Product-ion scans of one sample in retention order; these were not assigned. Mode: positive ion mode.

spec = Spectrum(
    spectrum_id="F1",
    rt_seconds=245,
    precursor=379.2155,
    masses=np.array([152.016, 165.062, 174.068, 185.080, 194.086, 198.089, 203.092, 206.069, 207.095, 216.101, 227.112, 228.084, 240.121, 243.127, 249.128, 256.135, 265.141, 379.215]),
    heights=np.array([8, 29, 36, 23, 100, 17, 10, 11, 85, 73, 10, 7, 29, 8, 7, 13, 42, 10])
)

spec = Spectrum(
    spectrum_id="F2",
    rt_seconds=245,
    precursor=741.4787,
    masses=np.array([251.109, 265.141, 379.216, 513.337, 514.341, 515.342, 739.465, 741.479]),
    heights=np.array([1, 2, 1, 27, 8, 1, 1, 100])
)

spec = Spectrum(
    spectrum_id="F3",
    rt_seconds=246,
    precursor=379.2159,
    masses=np.array([152.016, 154.050, 156.055, 165.062, 174.068, 185.080, 194.086, 198.089, 203.093, 206.069, 207.095, 216.101, 227.112, 240.121, 243.127, 256.135, 265.141, 379.217]),
    heights=np.array([11, 8, 7, 31, 42, 23, 96, 19, 14, 10, 100, 84, 15, 37, 9, 22, 57, 15])
)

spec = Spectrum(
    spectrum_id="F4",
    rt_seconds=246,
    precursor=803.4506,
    masses=np.array([271.106, 289.119, 311.144, 329.153, 337.159, 338.162, 339.139, 365.193, 369.186, 381.190, 413.214, 414.214, 439.236, 453.251, 651.375, 741.474, 742.483, 803.446]),
    heights=np.array([19, 16, 8, 22, 100, 20, 8, 10, 10, 14, 43, 7, 13, 10, 19, 24, 16, 9])
)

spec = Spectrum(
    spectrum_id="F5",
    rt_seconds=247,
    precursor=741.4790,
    masses=np.array([265.142, 379.214, 513.337, 514.340, 515.342, 738.468, 739.463, 741.479]),
    heights=np.array([1, 1, 25, 7, 1, 1, 1, 100])
)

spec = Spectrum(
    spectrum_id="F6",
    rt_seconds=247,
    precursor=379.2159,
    masses=np.array([152.017, 156.056, 165.062, 174.069, 185.080, 194.086, 198.088, 203.092, 206.069, 207.095, 216.101, 225.115, 227.112, 228.084, 240.120, 256.136, 265.141, 379.215]),
    heights=np.array([8, 6, 27, 42, 28, 100, 15, 11, 8, 83, 75, 6, 10, 7, 31, 17, 44, 14])
)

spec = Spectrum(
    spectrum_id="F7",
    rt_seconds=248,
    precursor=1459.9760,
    masses=np.array([741.479, 742.483, 743.487]),
    heights=np.array([100, 40, 14])
)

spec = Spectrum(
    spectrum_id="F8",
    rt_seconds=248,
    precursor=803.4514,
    masses=np.array([271.106, 289.122, 311.140, 329.152, 337.161, 338.164, 365.188, 369.186, 381.186, 413.213, 414.220, 439.228, 453.249, 651.382, 652.384, 741.481, 742.480, 803.455]),
    heights=np.array([22, 9, 7, 27, 100, 16, 10, 6, 9, 27, 8, 11, 10, 11, 5, 28, 16, 5])
)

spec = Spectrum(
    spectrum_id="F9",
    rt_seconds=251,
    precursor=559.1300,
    masses=np.array([216.900, 373.180, 459.513, 557.330, 559.130]),
    heights=np.array([6, 5, 6, 5, 100])
)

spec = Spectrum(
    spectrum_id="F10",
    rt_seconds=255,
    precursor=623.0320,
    masses=np.array([287.935, 289.929, 331.944, 333.936, 351.952, 353.944, 393.964, 413.970, 415.967, 455.983, 457.980, 475.990, 477.986, 478.984, 540.004, 541.005, 558.015, 623.032]),
    heights=np.array([4, 7, 10, 4, 7, 4, 20, 13, 11, 15, 4, 19, 34, 4, 84, 10, 27, 100])
)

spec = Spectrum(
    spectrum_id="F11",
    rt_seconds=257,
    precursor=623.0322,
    masses=np.array([269.921, 289.929, 290.914, 331.943, 351.951, 353.946, 393.964, 413.971, 415.965, 455.982, 457.978, 475.989, 477.984, 540.003, 541.006, 558.015, 623.032]),
    heights=np.array([4, 4, 4, 11, 7, 4, 22, 13, 12, 17, 6, 20, 36, 91, 10, 31, 100])
)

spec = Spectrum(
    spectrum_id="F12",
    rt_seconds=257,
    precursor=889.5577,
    masses=np.array([123.052, 133.074, 147.091, 153.030, 157.060, 167.047, 183.117, 185.060, 223.152, 224.152, 231.154, 249.169, 293.199, 321.158, 339.172, 359.249, 391.277, 411.249]),
    heights=np.array([22, 20, 20, 41, 20, 29, 40, 29, 100, 17, 16, 51, 20, 23, 27, 22, 19, 19])
)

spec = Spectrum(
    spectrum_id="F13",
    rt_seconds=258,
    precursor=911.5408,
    masses=np.array([82.987, 134.971, 435.185, 474.664, 499.317, 500.330, 664.782, 723.458, 781.040, 909.544, 911.538]),
    heights=np.array([2, 2, 4, 2, 11, 3, 2, 2, 2, 2, 100])
)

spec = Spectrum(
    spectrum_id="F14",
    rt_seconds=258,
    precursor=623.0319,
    masses=np.array([269.923, 287.934, 289.931, 290.914, 331.944, 351.951, 353.945, 393.963, 413.971, 415.963, 455.983, 457.977, 475.989, 477.985, 540.004, 541.006, 558.015, 623.032]),
    heights=np.array([5, 5, 7, 5, 10, 10, 5, 19, 13, 12, 16, 7, 19, 33, 89, 9, 31, 100])
)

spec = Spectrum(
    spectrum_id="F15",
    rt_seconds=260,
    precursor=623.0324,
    masses=np.array([125.963, 289.930, 291.927, 331.943, 351.951, 393.963, 413.970, 415.966, 455.982, 457.978, 475.990, 477.986, 478.987, 540.004, 541.007, 558.014, 623.032]),
    heights=np.array([4, 7, 4, 10, 8, 19, 12, 11, 16, 5, 18, 31, 4, 87, 9, 29, 100])
)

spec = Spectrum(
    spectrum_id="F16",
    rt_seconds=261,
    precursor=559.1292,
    masses=np.array([225.061, 331.193, 332.119, 414.799, 450.115, 559.129]),
    heights=np.array([5, 6, 5, 5, 5, 100])
)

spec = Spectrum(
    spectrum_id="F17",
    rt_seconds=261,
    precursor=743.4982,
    masses=np.array([149.018, 167.035, 223.151, 225.026, 239.079, 281.039, 299.048, 300.048, 301.047, 341.007, 344.963, 355.060, 359.018, 360.018, 415.028, 513.333, 740.463, 741.477]),
    heights=np.array([8, 10, 16, 9, 15, 10, 28, 8, 14, 9, 17, 11, 23, 11, 21, 11, 22, 100])
)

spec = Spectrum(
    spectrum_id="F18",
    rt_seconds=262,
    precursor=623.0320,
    masses=np.array([269.923, 289.930, 331.942, 351.951, 353.946, 393.964, 395.959, 413.970, 415.965, 455.984, 457.978, 475.989, 477.985, 478.984, 540.004, 541.007, 558.015, 623.032]),
    heights=np.array([4, 6, 11, 7, 5, 20, 5, 14, 11, 16, 5, 19, 32, 4, 85, 10, 29, 100])
)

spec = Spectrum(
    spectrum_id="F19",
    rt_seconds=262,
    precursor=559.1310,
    masses=np.array([251.114, 337.039, 354.959, 559.132]),
    heights=np.array([5, 5, 6, 100])
)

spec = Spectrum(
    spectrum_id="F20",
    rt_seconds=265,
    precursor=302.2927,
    masses=np.array([84.925, 88.042, 93.037, 102.058, 106.055, 130.978, 136.894, 145.075, 159.095, 161.070, 173.112, 174.114, 180.963, 224.926, 284.280, 302.292]),
    heights=np.array([2, 11, 2, 2, 7, 4, 3, 3, 4, 3, 2, 2, 4, 2, 12, 100])
)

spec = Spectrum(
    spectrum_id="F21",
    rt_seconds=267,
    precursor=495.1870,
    masses=np.array([83.014, 132.968, 142.918, 161.074, 165.009, 180.999, 189.010, 195.022, 196.020, 197.025, 220.918, 241.047, 245.078, 313.113, 437.179, 439.124, 440.125, 495.186]),
    heights=np.array([8, 3, 3, 3, 18, 7, 19, 100, 5, 3, 5, 3, 9, 8, 4, 18, 10, 11])
)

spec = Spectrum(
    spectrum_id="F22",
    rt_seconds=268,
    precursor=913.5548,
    masses=np.array([80.913, 243.104, 467.192, 495.326, 496.332, 497.269, 644.007, 685.408, 723.468, 724.469, 911.215, 911.540, 913.555]),
    heights=np.array([1, 1, 2, 4, 2, 5, 1, 2, 17, 8, 2, 6, 100])
)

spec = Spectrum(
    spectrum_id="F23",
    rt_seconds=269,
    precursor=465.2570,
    masses=np.array([181.050, 194.083, 195.042, 198.089, 199.058, 206.067, 207.097, 209.061, 228.083, 240.124, 256.135, 257.108, 281.086, 295.101, 367.124, 370.207, 370.709, 381.143]),
    heights=np.array([29, 20, 27, 34, 26, 25, 49, 26, 25, 24, 100, 38, 79, 91, 38, 67, 23, 74])
)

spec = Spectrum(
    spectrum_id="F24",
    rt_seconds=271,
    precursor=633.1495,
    masses=np.array([99.048, 100.044, 126.062, 143.092, 144.091, 154.061, 190.046, 224.157, 235.066, 241.174, 269.170, 292.160, 308.166, 333.148, 334.089, 367.117, 631.361, 633.150]),
    heights=np.array([7, 14, 7, 86, 8, 41, 9, 10, 7, 33, 47, 7, 7, 23, 7, 9, 8, 100])
)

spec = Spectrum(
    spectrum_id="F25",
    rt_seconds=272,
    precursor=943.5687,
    masses=np.array([90.947, 392.190, 495.323, 496.293, 497.270, 503.332, 715.413, 723.471, 724.472, 838.734, 940.575, 941.584, 943.566]),
    heights=np.array([2, 2, 8, 2, 6, 2, 3, 19, 8, 2, 2, 2, 100])
)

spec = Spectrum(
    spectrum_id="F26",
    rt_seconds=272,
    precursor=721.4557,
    masses=np.array([129.021, 129.063, 143.045, 147.093, 159.091, 179.118, 181.101, 183.117, 184.121, 223.150, 224.153, 251.109, 287.174, 493.307, 494.313, 718.440, 719.435, 721.456]),
    heights=np.array([6, 5, 12, 7, 5, 5, 6, 5, 6, 15, 5, 7, 6, 47, 19, 11, 8, 100])
)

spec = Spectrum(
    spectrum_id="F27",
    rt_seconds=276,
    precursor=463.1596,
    masses=np.array([83.014, 141.045, 147.092, 165.008, 166.012, 177.009, 195.020, 227.028, 239.032, 274.994, 281.034, 283.094, 299.046, 351.030, 352.032, 353.038, 407.094, 408.097]),
    heights=np.array([8, 4, 6, 9, 4, 18, 5, 4, 7, 10, 4, 5, 5, 82, 12, 5, 100, 22])
)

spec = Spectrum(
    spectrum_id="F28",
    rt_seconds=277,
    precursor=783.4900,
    masses=np.array([101.028, 183.119, 187.124, 223.157, 293.116, 416.265, 450.112, 493.715, 513.338, 514.340, 515.350, 623.362, 655.317, 723.474, 724.469, 781.188, 781.456, 783.489]),
    heights=np.array([2, 1, 1, 1, 2, 1, 1, 1, 27, 6, 2, 1, 1, 3, 3, 10, 2, 100])
)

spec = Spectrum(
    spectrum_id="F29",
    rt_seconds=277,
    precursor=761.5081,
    masses=np.array([101.030, 109.070, 121.074, 129.047, 135.089, 143.044, 159.094, 167.030, 179.083, 181.102, 183.117, 223.154, 263.182, 299.057, 329.202, 337.159, 351.275, 391.176]),
    heights=np.array([19, 14, 6, 6, 8, 100, 7, 6, 10, 7, 17, 21, 11, 10, 7, 7, 6, 9])
)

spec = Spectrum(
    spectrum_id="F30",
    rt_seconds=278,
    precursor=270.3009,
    masses=np.array([85.066, 102.096, 184.185, 186.200, 187.203, 270.301]),
    heights=np.array([1, 2, 3, 35, 3, 100])
)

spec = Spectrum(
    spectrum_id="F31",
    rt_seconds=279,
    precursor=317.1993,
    masses=np.array([107.053, 119.055, 133.075, 135.090, 157.079, 159.092, 161.072, 171.094, 183.095, 207.013, 223.044, 225.025, 226.027, 227.022, 266.987, 283.016, 299.048, 300.054]),
    heights=np.array([11, 6, 6, 8, 5, 8, 7, 11, 6, 21, 21, 100, 17, 8, 6, 10, 7, 6])
)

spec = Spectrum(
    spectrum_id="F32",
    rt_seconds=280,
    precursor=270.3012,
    masses=np.array([100.081, 102.095, 130.976, 170.933, 184.180, 186.200, 187.203, 270.301]),
    heights=np.array([1, 1, 1, 1, 2, 28, 4, 100])
)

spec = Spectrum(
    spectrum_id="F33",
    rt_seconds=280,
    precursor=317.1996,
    masses=np.array([107.055, 123.051, 131.057, 133.074, 143.058, 145.073, 147.091, 156.068, 157.075, 158.085, 159.092, 183.095, 207.013, 223.046, 225.026, 226.027, 227.024, 299.045]),
    heights=np.array([11, 7, 10, 6, 7, 11, 8, 6, 6, 7, 8, 7, 23, 18, 100, 13, 8, 10])
)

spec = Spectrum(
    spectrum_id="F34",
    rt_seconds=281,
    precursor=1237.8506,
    masses=np.array([183.116, 215.146, 223.151, 224.154, 263.186, 267.218, 351.280, 447.302, 465.315, 466.316, 497.345, 498.345, 515.351, 533.366, 619.416, 687.464, 705.479, 706.484]),
    heights=np.array([42, 22, 100, 21, 34, 18, 18, 26, 62, 20, 50, 20, 29, 16, 20, 20, 38, 19])
)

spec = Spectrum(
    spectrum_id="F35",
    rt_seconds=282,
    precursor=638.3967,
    masses=np.array([129.027, 155.081, 183.117, 223.153, 289.117, 291.158, 299.176, 329.154, 337.157, 338.163, 351.178, 369.189, 372.208, 413.216, 571.314, 572.314, 635.143, 638.397]),
    heights=np.array([15, 15, 20, 42, 17, 33, 28, 27, 71, 18, 19, 17, 27, 25, 47, 18, 18, 100])
)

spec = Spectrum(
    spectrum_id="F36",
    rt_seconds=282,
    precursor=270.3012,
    masses=np.array([84.927, 102.096, 152.924, 158.168, 178.911, 184.183, 186.199, 187.202, 232.001, 255.109, 270.301]),
    heights=np.array([1, 2, 1, 3, 2, 2, 29, 3, 1, 1, 100])
)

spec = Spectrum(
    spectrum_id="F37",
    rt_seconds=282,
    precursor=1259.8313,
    masses=np.array([223.153, 513.335, 667.445, 727.466, 1259.829]),
    heights=np.array([2, 2, 3, 10, 100])
)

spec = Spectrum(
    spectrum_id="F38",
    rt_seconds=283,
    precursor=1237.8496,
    masses=np.array([123.051, 183.116, 215.145, 219.085, 223.152, 224.151, 251.146, 263.183, 267.218, 369.290, 415.277, 433.292, 465.317, 497.345, 515.357, 619.419, 705.485, 706.481]),
    heights=np.array([17, 37, 19, 16, 100, 17, 16, 17, 22, 16, 18, 23, 48, 30, 23, 28, 28, 16])
)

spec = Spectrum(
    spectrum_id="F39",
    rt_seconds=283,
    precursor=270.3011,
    masses=np.array([84.925, 107.053, 136.904, 152.919, 170.930, 173.109, 184.180, 186.200, 187.202, 226.236, 270.300]),
    heights=np.array([3, 2, 2, 2, 2, 2, 2, 25, 4, 2, 100])
)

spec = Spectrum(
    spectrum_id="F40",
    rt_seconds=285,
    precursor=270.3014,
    masses=np.array([109.072, 130.974, 160.900, 162.893, 176.921, 184.184, 186.199, 206.905, 270.300]),
    heights=np.array([4, 8, 5, 4, 3, 6, 37, 3, 100])
)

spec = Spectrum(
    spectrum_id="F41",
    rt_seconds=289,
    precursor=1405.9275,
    masses=np.array([107.055, 123.051, 183.116, 215.146, 223.150, 263.187, 267.216, 293.237, 351.282, 405.291, 423.275, 465.314, 569.386, 587.395, 601.383, 619.419, 670.466, 687.443]),
    heights=np.array([15, 16, 20, 17, 100, 24, 21, 11, 17, 24, 12, 13, 12, 22, 19, 25, 11, 15])
)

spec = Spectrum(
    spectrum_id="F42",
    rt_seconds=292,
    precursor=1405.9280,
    masses=np.array([183.115, 215.143, 223.151, 245.172, 263.184, 267.219, 329.236, 339.241, 351.279, 423.299, 447.313, 569.383, 587.392, 601.376, 619.420, 633.401, 651.415, 687.474]),
    heights=np.array([26, 20, 100, 13, 55, 22, 17, 21, 18, 14, 13, 17, 12, 20, 28, 13, 21, 21])
)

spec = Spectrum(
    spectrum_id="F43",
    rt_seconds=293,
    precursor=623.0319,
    masses=np.array([287.933, 289.930, 331.943, 333.937, 351.951, 353.943, 393.962, 413.971, 415.967, 455.982, 457.979, 475.990, 477.985, 540.003, 541.007, 558.016, 559.016, 623.031]),
    heights=np.array([4, 6, 10, 4, 8, 4, 21, 14, 14, 19, 7, 22, 35, 92, 10, 31, 4, 100])
)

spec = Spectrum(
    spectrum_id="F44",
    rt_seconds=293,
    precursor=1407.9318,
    masses=np.array([95.016, 181.101, 183.116, 215.144, 223.151, 263.187, 269.122, 319.251, 333.193, 351.276, 373.224, 405.260, 465.320, 497.338, 587.390, 619.423, 651.440, 669.458]),
    heights=np.array([13, 14, 35, 18, 100, 35, 18, 13, 13, 17, 15, 20, 26, 14, 21, 28, 15, 14])
)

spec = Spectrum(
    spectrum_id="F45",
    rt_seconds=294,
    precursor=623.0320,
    masses=np.array([289.930, 291.926, 331.944, 351.951, 353.946, 373.956, 393.963, 413.971, 415.966, 455.982, 457.979, 475.990, 477.986, 478.985, 540.004, 541.006, 558.014, 623.032]),
    heights=np.array([7, 4, 10, 8, 4, 4, 17, 13, 12, 15, 6, 20, 33, 5, 86, 8, 29, 100])
)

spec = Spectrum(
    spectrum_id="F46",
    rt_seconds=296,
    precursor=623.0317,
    masses=np.array([287.935, 289.929, 291.923, 331.941, 351.950, 353.946, 393.963, 413.969, 415.965, 455.983, 457.978, 475.989, 477.986, 478.985, 540.004, 541.006, 558.016, 623.032]),
    heights=np.array([4, 7, 5, 13, 9, 5, 22, 16, 13, 21, 6, 22, 39, 4, 94, 11, 34, 100])
)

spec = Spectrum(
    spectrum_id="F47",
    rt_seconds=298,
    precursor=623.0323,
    masses=np.array([269.921, 289.930, 329.950, 331.944, 351.949, 353.945, 393.965, 395.959, 413.971, 415.967, 455.981, 457.979, 475.989, 477.985, 540.004, 541.007, 558.015, 623.032]),
    heights=np.array([4, 5, 4, 10, 6, 4, 17, 5, 13, 11, 15, 6, 16, 31, 85, 9, 27, 100])
)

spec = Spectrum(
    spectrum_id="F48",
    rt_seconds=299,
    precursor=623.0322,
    masses=np.array([289.930, 290.913, 291.925, 331.942, 351.951, 353.946, 373.953, 393.963, 413.970, 415.966, 455.983, 457.978, 475.990, 477.984, 540.004, 541.007, 558.015, 623.032]),
    heights=np.array([7, 4, 4, 11, 8, 4, 4, 20, 12, 10, 17, 5, 17, 31, 86, 9, 24, 100])
)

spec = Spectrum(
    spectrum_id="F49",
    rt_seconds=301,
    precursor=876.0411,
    masses=np.array([101.027, 155.082, 183.115, 223.152, 224.153, 249.170, 299.207, 337.268, 359.250, 581.387, 595.397, 613.404, 645.399, 663.452, 681.456, 682.464, 699.469, 700.477]),
    heights=np.array([31, 29, 22, 100, 16, 30, 13, 14, 24, 13, 13, 12, 13, 12, 20, 14, 43, 26])
)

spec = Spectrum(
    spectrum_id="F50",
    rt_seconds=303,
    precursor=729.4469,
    masses=np.array([143.045, 179.120, 183.117, 195.046, 223.152, 263.185, 271.107, 311.140, 318.230, 329.154, 337.162, 369.188, 370.210, 413.215, 725.421, 726.446, 727.462, 729.444]),
    heights=np.array([26, 14, 20, 20, 45, 14, 17, 15, 24, 19, 44, 13, 17, 19, 14, 21, 23, 100])
)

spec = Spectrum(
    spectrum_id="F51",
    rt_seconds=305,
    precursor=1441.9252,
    masses=np.array([129.064, 153.102, 183.114, 223.150, 225.169, 255.183, 277.208, 293.232, 495.326, 545.366, 620.425, 684.461, 709.474, 727.473, 728.447, 809.424, 1439.896, 1441.918]),
    heights=np.array([8, 9, 10, 11, 8, 8, 8, 7, 8, 8, 7, 7, 8, 8, 7, 7, 12, 100])
)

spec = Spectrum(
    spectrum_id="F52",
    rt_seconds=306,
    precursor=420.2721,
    masses=np.array([95.053, 97.069, 107.981, 109.978, 111.052, 133.073, 161.110, 175.120, 245.209, 261.208, 263.220, 281.234, 306.235, 339.179, 357.193, 377.160, 402.267, 420.273]),
    heights=np.array([7, 5, 100, 7, 4, 10, 6, 6, 17, 4, 5, 4, 4, 5, 4, 4, 8, 11])
)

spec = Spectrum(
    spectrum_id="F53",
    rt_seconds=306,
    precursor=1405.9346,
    masses=np.array([183.118, 205.140, 215.145, 223.151, 263.186, 267.216, 289.207, 351.276, 405.290, 569.386, 587.388, 601.413, 619.425, 651.416, 669.454, 1401.901, 1402.917, 1403.917]),
    heights=np.array([26, 15, 19, 100, 26, 30, 15, 17, 17, 20, 16, 14, 26, 15, 14, 16, 17, 14])
)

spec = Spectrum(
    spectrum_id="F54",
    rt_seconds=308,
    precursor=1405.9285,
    masses=np.array([149.108, 183.117, 191.123, 205.138, 223.151, 224.157, 263.185, 267.214, 307.213, 373.265, 569.383, 570.387, 587.394, 605.401, 619.417, 669.456, 1401.911, 1402.923]),
    heights=np.array([14, 12, 13, 12, 100, 18, 22, 18, 12, 13, 13, 11, 14, 11, 24, 14, 14, 17])
)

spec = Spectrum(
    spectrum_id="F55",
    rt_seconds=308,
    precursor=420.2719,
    masses=np.array([105.044, 107.055, 107.980, 109.070, 109.980, 111.086, 119.057, 123.089, 133.073, 147.090, 151.120, 163.126, 177.143, 245.209, 261.203, 263.221, 331.204, 402.260]),
    heights=np.array([8, 7, 100, 7, 8, 6, 15, 10, 7, 6, 6, 6, 6, 7, 8, 12, 12, 12])
)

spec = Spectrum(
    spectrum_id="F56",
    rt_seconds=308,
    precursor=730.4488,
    masses=np.array([125.068, 143.043, 155.080, 183.115, 223.151, 225.095, 256.136, 282.152, 311.140, 329.150, 337.159, 370.211, 397.146, 665.355, 722.448, 725.406, 726.429, 727.454]),
    heights=np.array([40, 70, 34, 73, 100, 30, 44, 32, 30, 29, 57, 64, 41, 30, 36, 29, 35, 58])
)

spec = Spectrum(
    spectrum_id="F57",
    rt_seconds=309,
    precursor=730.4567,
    masses=np.array([97.032, 143.044, 145.076, 155.083, 161.108, 183.114, 223.151, 256.132, 329.153, 337.160, 369.193, 370.206, 370.713, 378.203, 397.147, 612.397, 647.341, 727.448]),
    heights=np.array([20, 100, 22, 26, 22, 39, 96, 21, 36, 41, 31, 64, 20, 25, 20, 21, 28, 26])
)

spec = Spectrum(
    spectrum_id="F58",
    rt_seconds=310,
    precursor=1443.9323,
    masses=np.array([723.467, 1440.910, 1441.926, 1443.934]),
    heights=np.array([3, 6, 100, 86])
)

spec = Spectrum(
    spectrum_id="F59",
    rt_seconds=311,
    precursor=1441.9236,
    masses=np.array([183.118, 191.122, 223.150, 224.153, 263.188, 321.232, 495.334, 723.470, 724.473, 727.469, 728.465, 729.444, 730.456, 737.460, 741.436, 1437.873, 1439.908, 1441.926]),
    heights=np.array([2, 1, 4, 1, 2, 1, 1, 4, 1, 4, 2, 1, 2, 1, 2, 1, 4, 100])
)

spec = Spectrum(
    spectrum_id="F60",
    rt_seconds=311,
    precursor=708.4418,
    masses=np.array([107.055, 135.089, 143.045, 155.080, 161.108, 183.116, 191.122, 195.044, 205.143, 207.080, 211.077, 223.152, 224.154, 263.185, 337.158, 373.264, 405.290, 708.439]),
    heights=np.array([19, 14, 50, 18, 25, 45, 18, 29, 14, 16, 14, 100, 15, 30, 26, 13, 14, 52])
)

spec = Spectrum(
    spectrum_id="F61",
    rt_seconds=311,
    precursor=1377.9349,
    masses=np.array([183.117, 215.148, 223.151, 263.186, 269.123, 333.196, 373.230, 391.236, 405.256, 555.369, 569.384, 587.390, 605.404, 619.417, 637.431, 687.480, 705.485, 706.492]),
    heights=np.array([20, 16, 100, 40, 22, 29, 18, 16, 16, 16, 17, 21, 23, 13, 20, 14, 28, 13])
)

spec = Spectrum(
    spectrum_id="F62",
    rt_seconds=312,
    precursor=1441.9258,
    masses=np.array([223.150, 495.320, 513.339, 723.467, 724.473, 727.464, 728.474, 729.440, 729.953, 741.443, 742.446, 743.457, 1439.881, 1441.927]),
    heights=np.array([1, 1, 1, 3, 1, 2, 1, 1, 1, 2, 1, 1, 1, 100])
)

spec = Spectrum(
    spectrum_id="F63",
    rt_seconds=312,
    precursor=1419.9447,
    masses=np.array([143.045, 183.116, 195.044, 211.078, 223.151, 263.186, 267.216, 405.292, 451.264, 601.409, 615.390, 647.415, 665.425, 669.424, 687.438, 1415.932, 1416.935, 1417.902]),
    heights=np.array([23, 20, 17, 16, 100, 31, 19, 21, 16, 15, 16, 15, 17, 16, 20, 27, 24, 18])
)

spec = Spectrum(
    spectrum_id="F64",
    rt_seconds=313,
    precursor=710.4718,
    masses=np.array([109.071, 123.053, 143.045, 181.027, 183.117, 195.045, 205.141, 207.080, 211.079, 223.151, 224.154, 251.111, 263.187, 405.293, 707.175, 708.166, 708.434, 708.942]),
    heights=np.array([13, 14, 47, 17, 35, 17, 14, 13, 12, 100, 27, 14, 19, 15, 14, 17, 19, 13])
)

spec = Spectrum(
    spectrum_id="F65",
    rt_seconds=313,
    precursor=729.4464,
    masses=np.array([107.056, 143.044, 165.104, 183.117, 207.084, 223.152, 256.131, 289.117, 329.152, 337.158, 370.206, 377.197, 381.183, 413.211, 725.411, 726.440, 727.452, 729.445]),
    heights=np.array([13, 33, 13, 25, 12, 49, 10, 12, 18, 43, 16, 11, 16, 13, 15, 11, 19, 100])
)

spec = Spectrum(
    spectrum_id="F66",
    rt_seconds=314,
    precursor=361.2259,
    masses=np.array([69.033, 93.038, 107.057, 107.980, 108.983, 135.089, 249.092, 321.163, 339.168, 357.183, 359.229, 361.226]),
    heights=np.array([1, 1, 1, 22, 2, 1, 3, 1, 1, 2, 1, 100])
)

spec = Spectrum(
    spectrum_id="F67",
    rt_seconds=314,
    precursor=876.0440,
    masses=np.array([101.029, 123.053, 155.081, 183.118, 205.138, 223.152, 231.160, 249.168, 281.198, 293.198, 337.261, 409.296, 613.408, 631.420, 681.459, 682.462, 699.472, 700.472]),
    heights=np.array([38, 22, 60, 30, 19, 100, 19, 51, 18, 20, 17, 16, 19, 27, 31, 17, 70, 20])
)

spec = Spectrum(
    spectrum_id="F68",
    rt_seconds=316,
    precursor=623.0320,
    masses=np.array([289.930, 290.915, 329.949, 331.943, 351.951, 373.955, 393.962, 413.972, 415.965, 455.982, 457.978, 475.989, 477.985, 540.004, 541.007, 558.015, 623.032]),
    heights=np.array([5, 4, 4, 9, 7, 4, 15, 11, 10, 13, 5, 15, 31, 76, 6, 25, 100])
)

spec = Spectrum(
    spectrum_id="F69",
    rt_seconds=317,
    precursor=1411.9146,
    masses=np.array([223.151, 1408.891, 1409.900, 1411.914]),
    heights=np.array([3, 3, 79, 100])
)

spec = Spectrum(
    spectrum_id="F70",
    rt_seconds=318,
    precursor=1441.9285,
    masses=np.array([223.149, 263.186, 323.171, 395.299, 713.489, 723.471, 724.470, 727.460, 728.454, 737.449, 741.442, 742.444, 744.429, 1402.931, 1437.872, 1438.902, 1439.899, 1441.931]),
    heights=np.array([3, 1, 1, 1, 1, 2, 1, 2, 1, 1, 1, 1, 1, 1, 1, 1, 4, 100])
)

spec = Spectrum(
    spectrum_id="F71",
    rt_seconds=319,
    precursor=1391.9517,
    masses=np.array([183.117, 223.152, 263.186, 267.218, 269.124, 365.224, 405.258, 569.382, 587.394, 601.411, 619.422, 620.423, 637.433, 651.449, 669.458, 687.472, 705.481, 706.486]),
    heights=np.array([26, 100, 42, 19, 20, 25, 33, 27, 34, 20, 47, 19, 24, 28, 22, 29, 71, 28])
)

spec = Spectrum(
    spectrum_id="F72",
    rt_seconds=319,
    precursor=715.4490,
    masses=np.array([129.027, 155.082, 183.117, 223.151, 251.112, 263.186, 271.108, 291.159, 299.174, 329.154, 337.158, 372.208, 381.186, 397.147, 413.215, 421.220, 479.264, 715.448]),
    heights=np.array([6, 6, 9, 18, 5, 5, 5, 6, 5, 7, 29, 5, 5, 6, 10, 5, 12, 100])
)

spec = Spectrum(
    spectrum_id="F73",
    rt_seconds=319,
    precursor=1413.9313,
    masses=np.array([223.151, 263.187, 587.393, 619.422, 705.479, 709.450, 727.463, 728.469, 1409.902, 1410.906, 1411.911, 1413.932]),
    heights=np.array([1, 1, 1, 1, 1, 2, 3, 1, 2, 4, 11, 100])
)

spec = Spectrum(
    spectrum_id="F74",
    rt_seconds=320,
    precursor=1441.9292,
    masses=np.array([223.151, 723.467, 727.461, 728.465, 729.442, 741.391, 750.449, 751.450, 759.401, 760.400, 783.404, 1429.895, 1430.902, 1436.923, 1437.922, 1438.924, 1439.918, 1441.926]),
    heights=np.array([2, 3, 5, 2, 2, 2, 2, 2, 6, 2, 2, 3, 2, 4, 40, 29, 11, 100])
)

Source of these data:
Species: Rivulariaceae (cyanobacteria)
Mass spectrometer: maXis
Study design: Extracts and solid-phase extraction (SPE) fractions of cyanobacteria (Rivulariaceae) were analysed by LC-MS/MS for molecular networking. The runs include crude extracts, SPE fractions, methanol blanks and QC samples; no treatment comparison is designed.
Method: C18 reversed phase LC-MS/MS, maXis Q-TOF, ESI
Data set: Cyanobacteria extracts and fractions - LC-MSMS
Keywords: Rivulariaceae, Cyanobacteria
